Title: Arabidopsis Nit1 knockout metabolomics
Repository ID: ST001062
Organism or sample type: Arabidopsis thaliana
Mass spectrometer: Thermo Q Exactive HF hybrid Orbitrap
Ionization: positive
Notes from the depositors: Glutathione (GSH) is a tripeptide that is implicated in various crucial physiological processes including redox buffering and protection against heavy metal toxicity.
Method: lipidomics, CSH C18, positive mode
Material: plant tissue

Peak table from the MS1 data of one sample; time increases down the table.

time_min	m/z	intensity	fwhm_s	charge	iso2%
9.43	216.923	7.6e5	31	-	-
9.43	613.572	6.9e5	4	1	-
9.43	543.493	6.7e5	4	1	-
9.43	317.115	6.6e5	10	-	-
9.43	436.342	6.4e5	10	1	-
9.43	167.034	6.3e5	4	-	-
9.43	323.197	5.8e5	11	1	-
9.43	716.672	5.5e5	5	1	-
9.50	160.076	1.3e6	4	-	-
9.52	150.027	3.3e6	9	1	-
9.52	214.080	1.6e6	18	-	-
9.53	836.729	7.3e5	4	-	-
9.53	704.708	4.0e6	3	1	13
9.53	743.649	1.5e6	2	1	21
9.53	896.789	1.4e6	4	1	23
9.53	387.399	9.9e5	3	1	-
9.53	415.431	8.9e5	3	1	-
9.53	483.493	7.9e5	4	-	-
9.53	180.676	7.0e5	3	2	-
9.53	327.305	6.9e5	4	1	-
9.53	889.549	6.7e5	4	2	-
9.53	688.607	5.4e5	4	1	-
9.54	129.102	5.3e5	37	-	-
9.56	1069.352	2.6e6	4	1	59
9.56	1068.351	2.3e6	4	-	-
9.57	214.102	1.2e6	3	-	-
9.57	780.667	9.3e5	5	1	20
9.58	219.048	7.5e5	49	-	-
9.59	1016.845	5.1e6	4	1	28
9.59	749.624	9.3e5	4	1	17
9.61	772.698	3.4e6	3	1	17
9.61	413.267	3.0e6	15	-	-
9.61	1021.800	2.8e6	4	1	29
9.61	477.446	2.2e6	3	1	7
9.61	676.604	2.0e6	5	1	11
9.61	681.560	1.8e6	7	1	-
9.61	133.590	1.6e6	4	3	-
9.61	133.701	1.4e6	4	3	-
9.61	381.352	1.4e6	4	1	-
9.61	777.653	1.2e6	3	1	15
9.61	133.812	1.2e6	4	-	-
9.61	680.623	9.2e5	4	-	-
9.61	969.805	7.8e5	7	1	-
9.61	133.923	6.8e5	4	-	-
9.61	133.593	5.3e5	4	3	-
9.63	214.100	1.5e6	16	-	-
9.63	214.106	6.6e5	20	-	-
9.64	812.639	1.4e6	5	1	24
9.64	795.612	1.1e6	5	1	23
9.65	141.001	3.8e6	13	-	-
9.65	817.594	5.9e5	4	1	25
9.66	302.145	1.6e6	14	1	-
9.67	658.614	8.5e5	4	1	9
9.67	687.606	6.1e5	4	1	-
9.69	901.727	5.2e6	4	1	21
9.69	999.816	2.1e6	6	1	32
9.69	773.701	1.2e6	3	1	-
9.69	191.071	1.2e6	4	1	-
9.69	611.556	9.1e5	6	1	-
9.69	414.270	7.8e5	14	-	-
9.69	1036.871	6.6e5	7	1	48
9.70	994.860	3.3e6	6	1	30
9.70	969.805	6.2e5	5	-	-
9.70	964.850	1.0e6	5	1	49
9.70	680.622	8.1e5	6	-	-
9.73	214.106	6.1e5	24	-	-
9.74	704.636	8.3e5	5	1	26
9.75	709.591	7.2e5	4	1	16
9.76	367.336	9.6e5	4	1	-
9.76	923.791	5.7e5	6	-	-
9.76	812.729	5.3e5	4	1	29
9.78	214.102	1.3e6	17	-	-
9.80	226.952	9.3e5	36	-	-
9.81	209.081	1.5e6	3	-	-
9.81	922.788	8.6e5	6	-	-
9.81	708.666	7.4e5	4	1	17
9.81	167.034	5.8e5	3	-	-
9.81	279.142	5.4e5	58	-	-
9.81	682.651	5.0e6	8	1	-
9.82	857.752	4.1e6	4	1	26
9.82	676.604	1.4e6	4	1	15
9.82	674.597	1.4e6	5	-	-
9.82	381.352	7.8e5	4	1	-
9.82	966.825	7.8e5	3	1	-
9.82	681.560	5.7e5	4	1	12
9.83	817.760	3.8e6	4	1	23
9.84	834.786	1.5e6	4	1	22
9.84	684.658	6.8e5	6	-	-
9.84	213.195	5.8e5	4	-	-
9.85	673.593	2.3e6	6	-	-
9.85	131.163	2.0e6	2	1	-
9.85	279.232	6.0e5	7	-	-
9.86	214.080	1.5e6	29	-	-
9.86	1022.892	8.5e5	8	1	29
9.89	812.729	4.7e6	4	1	20
9.89	545.509	2.3e6	4	1	9
9.89	687.608	1.2e6	6	1	24
9.89	817.685	9.1e5	4	1	21
9.89	711.550	6.2e5	3	1	-
9.89	172.652	5.9e5	4	-	-
9.90	214.102	1.3e6	6	-	-
9.91	1142.369	3.9e6	3	1	93
9.91	297.258	3.6e6	3	1	-
9.91	369.352	1.9e6	4	1	-
9.91	271.242	1.5e6	3	-	-
9.91	693.630	1.4e6	3	-	-
9.91	257.227	1.3e6	4	1	-
9.91	669.559	7.6e5	3	1	-
9.91	255.211	6.9e5	3	1	-
9.91	311.274	6.3e5	4	-	-
9.91	325.290	5.6e5	5	-	-
9.92	664.604	2.4e6	4	1	15
9.92	327.305	8.9e5	6	1	-
9.92	285.258	8.7e5	4	-	-
9.92	163.148	7.4e5	3	-	-
9.92	177.164	7.2e5	5	-	-
9.92	132.138	7.0e5	49	-	-
9.92	299.274	6.9e5	4	-	-
9.92	424.794	6.8e5	3	2	-
9.92	149.133	6.5e5	4	-	-
9.92	231.211	6.4e5	4	-	-
9.92	147.117	5.6e5	4	-	-
9.93	203.180	2.9e6	4	1	-
9.93	191.180	2.0e6	4	1	-
9.93	217.195	1.5e6	4	1	-
9.93	205.195	1.1e6	4	1	-
9.93	722.683	7.9e5	3	1	-
9.93	176.156	5.3e5	4	-	-
9.95	712.600	7.8e5	4	-	-
9.95	725.565	9.5e5	6	1	-
9.98	684.667	5.8e5	4	1	-
9.99	150.027	3.6e6	8	-	-
9.99	774.714	2.3e6	4	1	17
9.99	477.446	1.9e6	4	1	9
9.99	672.630	1.0e6	4	1	18
10.00	779.669	8.3e5	3	1	23
10.00	545.509	3.8e6	3	1	10
10.00	817.685	9.6e5	4	1	21
10.01	413.267	2.1e6	6	1	3
10.04	141.001	3.9e6	7	-	-
10.05	214.074	6.4e5	40	-	-
10.05	877.727	2.9e6	3	1	16
10.05	839.670	2.0e6	3	1	19
10.05	381.352	1.6e6	5	1	-
10.06	846.756	1.8e6	3	1	17
10.06	900.795	1.1e6	3	1	-
10.06	904.745	7.8e5	4	1	-
10.06	144.175	6.7e5	48	-	-
10.06	661.593	6.2e5	6	1	-
10.08	141.001	4.1e6	12	-	-
10.09	898.787	4.3e6	4	1	-
10.09	687.609	3.4e6	3	1	16
10.09	670.651	2.5e6	4	1	11
10.09	327.305	1.5e6	5	1	-
10.09	903.743	1.4e6	4	-	-
10.09	311.274	1.1e6	3	1	-
10.09	279.232	1.0e6	5	-	-
10.09	313.289	1.0e6	4	1	-
10.09	137.133	8.2e5	3	-	-
10.09	806.534	6.6e5	6	1	-
10.12	299.274	4.5e6	4	1	-
10.12	203.180	4.2e6	4	1	-
10.12	217.195	2.4e6	4	1	-
10.12	219.211	2.3e6	4	1	-
10.12	339.305	2.0e6	4	1	-
10.12	177.164	1.7e6	4	1	-
10.12	271.242	1.6e6	4	1	-
10.12	193.195	1.2e6	4	-	-
10.12	179.659	1.2e6	4	-	-
10.12	189.164	9.5e5	4	-	-
10.12	285.258	9.3e5	4	-	-
10.12	690.620	9.1e5	4	1	-
10.12	147.117	7.7e5	3	-	-
10.12	179.664	7.4e5	4	-	-
10.12	161.133	7.1e5	4	-	-
10.12	243.211	7.0e5	4	-	-
10.12	257.227	6.9e5	3	-	-
10.12	175.148	6.5e5	4	-	-
10.12	259.242	5.9e5	2	-	-
10.12	229.196	5.3e5	4	-	-
10.13	1022.892	4.4e6	5	1	29
10.13	209.081	2.6e6	2	-	-
10.13	205.195	2.2e6	4	1	-
10.13	245.227	2.1e6	4	1	-
10.13	191.071	1.9e6	2	-	-
10.13	1019.784	1.8e6	8	1	21
10.13	231.211	1.8e6	4	1	-
10.13	191.180	1.8e6	4	1	-
10.13	925.807	1.8e6	4	1	-
10.13	747.609	1.7e6	5	1	-
10.13	739.581	1.6e6	3	1	-
10.13	163.148	1.6e6	4	1	-
10.13	1027.846	1.3e6	4	-	-
10.13	784.549	1.1e6	4	1	-
10.13	341.321	1.0e6	4	-	-
10.13	135.117	9.3e5	4	-	-
10.13	350.255	8.5e5	26	1	-
10.13	233.227	7.9e5	2	-	-
10.13	929.758	6.8e5	4	-	-
10.13	353.321	6.8e5	4	1	-
10.13	1049.909	6.5e5	2	1	21
10.13	179.910	6.4e5	4	-	-
10.13	133.101	6.4e5	3	-	-
10.13	393.291	6.0e5	18	-	-
10.13	1048.906	5.8e5	4	-	-
10.13	338.342	5.6e5	4	-	-
10.13	611.556	5.3e5	4	-	-
10.15	924.803	2.9e6	3	-	-
10.15	1028.851	1.1e6	5	1	-
10.16	681.634	3.8e6	4	1	17
10.19	216.923	6.8e5	6	-	-
10.19	214.080	1.4e6	9	-	-
10.20	686.646	4.2e6	4	1	11
10.21	413.267	1.7e6	7	1	4
10.21	759.685	1.1e6	4	1	8
10.21	226.952	7.9e5	9	-	-
10.21	964.850	5.8e5	4	1	-
10.21	754.730	1.6e6	4	-	-
10.21	425.802	6.6e5	5	2	-
10.22	755.742	1.7e6	4	1	15
10.22	795.737	1.1e6	3	1	21
10.22	772.771	7.1e5	4	1	-
10.23	144.175	6.9e5	19	-	-
10.25	994.859	4.5e6	5	1	27
10.25	999.814	1.7e6	4	1	27
10.25	814.745	1.4e6	3	1	-
10.25	749.624	1.2e6	4	1	15
10.25	381.352	7.2e5	5	1	-
10.27	214.102	1.3e6	3	-	-
10.27	214.074	6.6e5	10	-	-
10.28	755.549	6.4e5	5	-	-
10.31	173.156	4.5e6	4	2	-
10.31	173.160	3.0e6	4	2	-
10.31	845.716	2.9e6	4	1	23
10.31	675.609	2.9e6	5	1	-
10.31	173.406	2.5e6	4	-	-
10.31	299.274	2.3e6	4	1	-
10.31	257.227	2.2e6	2	1	-
10.31	243.211	2.1e6	3	1	-
10.31	1071.986	2.1e6	3	1	46
10.31	713.564	2.0e6	4	1	-
10.31	285.258	1.8e6	4	-	-
10.31	147.117	1.8e6	4	-	-
10.31	173.411	1.5e6	4	-	-
10.31	710.682	1.4e6	4	1	-
10.31	1006.808	9.9e5	2	-	-
10.31	720.669	8.7e5	5	-	-
10.31	325.290	8.6e5	2	-	-
10.31	562.535	8.5e5	3	1	-
10.31	189.164	8.0e5	5	-	-
10.31	339.305	7.8e5	2	-	-
10.31	315.305	7.7e5	3	-	-
10.31	287.274	7.7e5	3	-	-
10.31	719.648	7.5e5	4	-	-
10.31	133.101	7.2e5	5	-	-
10.31	247.242	7.1e5	2	-	-
10.31	174.394	6.7e5	5	-	-
10.31	328.309	6.6e5	4	-	-
10.31	670.887	6.2e5	4	-	-
10.31	715.460	5.7e5	3	-	-
10.31	414.410	5.6e5	3	-	-
10.32	297.258	2.3e6	4	1	-
10.32	175.148	2.3e6	2	-	-
10.32	161.133	2.1e6	4	-	-
10.32	327.305	1.7e6	3	-	-
10.32	271.242	1.3e6	5	-	-
10.32	135.117	1.3e6	4	-	-
10.32	463.430	1.0e6	2	-	-
10.32	1005.805	9.5e5	4	-	-
10.32	313.290	8.0e5	4	1	-
10.32	747.682	8.0e5	2	-	-
10.32	201.164	7.5e5	4	-	-
10.32	784.548	6.8e5	4	1	-
10.32	273.258	6.8e5	2	-	-
10.32	215.180	6.5e5	3	-	-
10.32	425.802	6.2e5	3	-	-
10.32	286.261	6.1e5	5	-	-
10.32	229.196	5.4e5	3	-	-
10.33	369.352	1.6e6	4	1	-
10.33	808.550	9.8e5	6	1	-
10.34	217.195	1.4e6	6	-	-
10.34	666.620	1.4e6	5	1	-
10.34	205.195	1.1e6	4	-	-
10.34	177.164	9.6e5	5	-	-
10.34	163.148	7.4e5	7	-	-
10.35	411.389	3.4e6	4	-	-
10.35	203.180	2.7e6	6	1	-
10.35	231.211	7.1e5	4	-	-
10.35	404.778	6.7e5	3	2	-
10.36	708.658	4.5e6	5	1	-
10.37	141.001	4.2e6	8	1	-
10.37	214.080	1.5e6	22	-	-
10.38	367.336	1.2e6	4	1	-
10.38	191.180	1.6e6	5	1	-
10.38	727.580	6.5e5	3	1	14
10.38	942.865	6.4e5	3	1	-
10.38	658.651	5.3e5	3	1	-
10.40	411.400	1.6e6	4	1	-
10.41	424.794	6.7e5	5	2	-
10.42	150.027	4.1e6	15	-	-
10.42	214.102	1.2e6	7	-	-
10.42	477.446	5.1e6	3	1	9
10.42	750.713	4.5e6	3	1	15
10.42	755.669	2.7e6	4	1	14
10.42	874.787	2.6e6	3	1	24
10.42	413.267	2.5e6	6	1	-
10.42	848.772	1.9e6	4	1	-
10.42	679.619	1.8e6	5	-	-
10.42	324.217	1.3e6	8	-	-
10.42	879.743	1.1e6	3	1	-
10.42	853.727	8.2e5	4	1	-
10.42	216.923	7.7e5	8	-	-
10.42	975.852	7.4e5	3	1	-
10.42	970.896	5.7e5	4	1	-
10.43	836.730	1.9e6	3	1	23
10.43	906.761	5.3e5	6	1	-
10.45	214.106	6.1e5	15	-	-
10.47	920.860	1.4e6	4	1	25
10.47	131.163	2.5e6	10	-	-
10.47	931.774	8.3e5	4	1	29
10.47	905.758	7.0e5	7	-	-
10.48	926.819	3.2e6	4	1	24
10.48	900.803	2.3e6	7	1	22
10.48	393.291	6.7e5	30	-	-
10.50	327.305	1.3e6	4	1	-
10.50	311.274	9.7e5	4	1	-
10.51	689.625	1.6e6	4	1	-
10.51	313.289	8.1e5	4	-	-
10.52	219.211	1.4e6	3	1	-
10.52	271.243	1.2e6	3	1	-
10.52	245.227	1.2e6	4	1	-
10.52	191.180	1.1e6	3	1	-
10.52	177.164	9.1e5	4	1	-
10.52	163.148	8.4e5	3	-	-
10.52	193.196	8.3e5	4	-	-
10.52	285.258	7.6e5	4	1	-
10.52	161.133	6.2e5	2	-	-
10.52	135.117	6.0e5	5	-	-
10.52	137.133	5.9e5	5	-	-
10.52	189.164	5.8e5	4	-	-
10.52	694.651	4.3e6	4	1	17
10.52	299.274	3.1e6	3	1	-
10.52	203.180	2.9e6	3	1	-
10.52	699.606	2.0e6	5	1	13
10.52	339.305	1.6e6	3	1	-
10.52	217.195	1.6e6	3	1	-
10.52	279.232	1.4e6	4	1	-
10.52	205.195	1.3e6	4	1	-
10.52	149.133	1.1e6	4	-	-
10.52	231.211	9.4e5	4	1	-
10.52	399.399	7.9e5	3	1	-
10.52	741.597	7.4e5	3	1	-
10.52	677.624	7.1e5	3	1	-
10.52	147.117	7.0e5	3	-	-
10.52	806.534	5.3e5	5	1	-
10.53	247.167	5.8e5	81	-	-
10.58	209.081	1.9e6	9	1	-
10.58	191.071	1.3e6	6	-	-
10.58	226.952	8.5e5	19	-	-
10.58	167.034	5.9e5	8	-	-
10.58	341.321	5.8e5	4	1	-
10.58	679.619	5.4e5	8	-	-
10.59	880.792	1.9e6	4	1	21
10.59	413.267	1.8e6	7	1	-
10.59	698.683	1.5e6	4	1	15
10.59	216.923	7.5e5	7	-	-
10.59	795.701	6.8e5	5	1	24
10.61	790.745	2.1e6	4	1	17
10.62	214.106	6.3e5	5	-	-
10.63	150.027	3.7e6	12	-	-
10.63	816.761	3.6e6	4	1	23
10.63	821.716	1.2e6	3	1	-
10.64	749.625	1.7e6	3	1	19
10.64	392.778	1.0e6	5	2	-
10.64	782.761	9.9e5	4	1	16
10.65	425.802	7.7e5	5	2	-
10.65	847.732	3.8e6	4	1	23
10.65	1027.846	2.0e6	4	1	26
10.65	845.787	7.6e5	4	-	-
10.65	463.430	7.1e5	4	1	-
10.66	546.512	5.3e6	9	1	-
10.66	1022.892	4.6e6	4	1	-
10.66	410.779	1.8e6	6	2	-
10.66	562.536	9.4e5	9	1	8
10.66	820.551	6.6e5	6	1	-
10.68	784.550	1.4e6	6	1	-
10.68	1024.898	1.4e6	5	-	-
10.68	714.677	7.4e5	3	1	-
10.68	722.684	5.7e5	5	-	-
10.69	1074.000	2.0e6	4	1	-
10.69	397.359	1.8e6	4	-	-
10.69	397.353	1.8e6	4	1	-
10.69	677.625	1.5e6	4	1	-
10.69	715.580	1.5e6	4	-	-
10.69	135.117	1.2e6	3	-	-
10.69	147.117	9.9e5	4	-	-
10.69	257.227	9.9e5	4	-	-
10.69	397.344	7.3e5	4	-	-
10.69	414.410	6.2e5	3	-	-
10.69	149.133	5.7e5	4	-	-
